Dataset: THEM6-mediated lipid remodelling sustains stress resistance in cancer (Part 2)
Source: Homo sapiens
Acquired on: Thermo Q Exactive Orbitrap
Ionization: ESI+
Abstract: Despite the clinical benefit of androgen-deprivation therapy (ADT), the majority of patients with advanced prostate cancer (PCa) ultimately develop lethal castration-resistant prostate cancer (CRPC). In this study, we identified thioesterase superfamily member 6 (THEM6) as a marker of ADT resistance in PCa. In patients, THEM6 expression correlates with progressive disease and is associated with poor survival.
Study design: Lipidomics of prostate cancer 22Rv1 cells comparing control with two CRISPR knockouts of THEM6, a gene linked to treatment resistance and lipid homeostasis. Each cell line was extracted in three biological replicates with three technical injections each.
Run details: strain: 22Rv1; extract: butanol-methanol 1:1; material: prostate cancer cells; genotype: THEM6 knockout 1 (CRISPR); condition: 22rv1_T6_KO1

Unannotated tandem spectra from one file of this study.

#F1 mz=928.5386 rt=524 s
808.5830: 100%
749.5070: 52%
625.5127: 44%
146.9819: 28%
86.0965: 9%
651.4162: 8%
466.3755: 8%
310.8212: 6%
87.9372: 6%

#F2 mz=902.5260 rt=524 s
782.5739: 100%
146.9819: 63%
599.4986: 61%
723.4897: 61%
86.0964: 22%
184.0733: 13%
154.8505: 11%

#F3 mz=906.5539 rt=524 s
808.5800: 100%
749.5076: 58%
625.5136: 55%
146.9819: 40%
86.0966: 16%
603.5341: 11%
184.0727: 8%
71.0392: 6%

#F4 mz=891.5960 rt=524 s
184.0733: 100%
631.5690: 46%
760.5798: 12%
341.3030: 6%
464.1142: 6%
137.9400: 5%
97.0877: 5%

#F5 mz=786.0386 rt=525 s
184.0734: 100%

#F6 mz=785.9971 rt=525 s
184.0734: 100%

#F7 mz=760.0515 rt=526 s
184.0735: 100%

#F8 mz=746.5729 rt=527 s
184.0735: 100%

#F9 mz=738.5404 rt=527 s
361.2738: 100%
378.2775: 53%
672.2603: 13%
121.1009: 13%
606.0904: 12%
355.3189: 11%
518.6204: 11%

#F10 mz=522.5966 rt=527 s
522.5979: 100%
265.2728: 8%
264.2694: 7%
266.2749: 2%
331.9027: 1%
216.2276: 1%
56.0236: 1%

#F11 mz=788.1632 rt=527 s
184.0735: 100%
185.0770: 15%

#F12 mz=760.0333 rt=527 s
184.0734: 100%

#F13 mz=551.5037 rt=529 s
551.5077: 100%
95.0859: 29%
427.8487: 16%
450.6750: 16%
251.9138: 16%
197.0188: 15%
109.1011: 14%
397.7455: 14%
51.9416: 11%

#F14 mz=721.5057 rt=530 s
59.0608: 100%
184.0735: 74%
185.0773: 12%

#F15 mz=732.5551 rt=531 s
184.0735: 100%

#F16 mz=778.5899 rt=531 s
116.1435: 100%

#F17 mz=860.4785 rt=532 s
762.5035: 100%
773.5027: 8%
320.0447: 4%
228.7807: 4%
649.5163: 4%
169.0670: 4%
168.9739: 4%
98.0783: 3%
99.9890: 3%

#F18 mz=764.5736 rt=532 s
102.1279: 100%
184.0737: 29%
185.0770: 5%
186.0783: 5%

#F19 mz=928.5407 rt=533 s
808.5722: 100%
749.5024: 92%
625.5184: 56%
761.4756: 28%
829.0553: 28%
122.8566: 28%
130.0194: 26%
217.2075: 26%
201.2003: 26%
232.8165: 24%
164.1608: 24%
130.8830: 23%

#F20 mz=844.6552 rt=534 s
184.0736: 100%
786.5921: 5%
127.0735: 4%
635.0360: 4%
386.3903: 4%
675.8121: 3%
680.4868: 3%
330.2373: 3%

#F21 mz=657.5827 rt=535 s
657.5791: 100%
85.1012: 17%
480.9595: 13%
388.0112: 12%
57.0702: 12%
153.1347: 11%
243.9617: 11%
97.1012: 11%

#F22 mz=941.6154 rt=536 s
941.6187: 100%
221.2562: 12%
94.4404: 11%
246.3983: 11%
137.9857: 10%
173.2458: 10%
145.7732: 10%

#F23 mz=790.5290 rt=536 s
184.0735: 100%
649.5173: 92%
605.5516: 62%
164.0086: 58%
185.0767: 32%
747.4990: 23%
790.5218: 23%
186.0781: 21%
120.9662: 19%
627.5326: 13%
341.3033: 10%
187.0814: 5%
95.0858: 4%
544.9998: 3%

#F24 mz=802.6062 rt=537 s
603.5337: 100%
59.0608: 97%
493.8551: 10%
457.9195: 9%
700.6055: 9%
133.0466: 9%
311.7026: 9%
184.0734: 8%
382.0873: 8%
353.8141: 8%
430.2679: 8%
192.1138: 7%
59.0812: 7%
182.8511: 7%
61.0790: 7%

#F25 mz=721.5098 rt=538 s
59.0608: 100%
184.0734: 19%
580.5285: 17%
579.5235: 8%
578.5225: 5%
185.0769: 4%

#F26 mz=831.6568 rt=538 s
603.5357: 100%
88.1122: 24%
547.1826: 6%
603.4453: 6%
237.1024: 5%
644.8155: 5%
265.2529: 5%
184.0735: 5%
504.2391: 5%
272.3101: 5%
499.7601: 5%
285.8211: 4%
159.8816: 4%
106.0122: 4%

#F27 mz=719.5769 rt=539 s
578.5232: 100%
184.0735: 57%
577.5209: 10%
185.0770: 9%
95.0857: 4%

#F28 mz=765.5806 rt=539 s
102.1279: 100%
164.0085: 39%
625.5162: 26%
120.9665: 16%
603.5316: 13%
103.1314: 12%
723.5029: 7%
184.0737: 4%

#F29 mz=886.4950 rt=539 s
788.5155: 100%
512.7454: 4%
186.9815: 4%
62.9749: 4%

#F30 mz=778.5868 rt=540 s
116.1436: 100%
184.0736: 20%
186.0788: 8%
185.0762: 8%
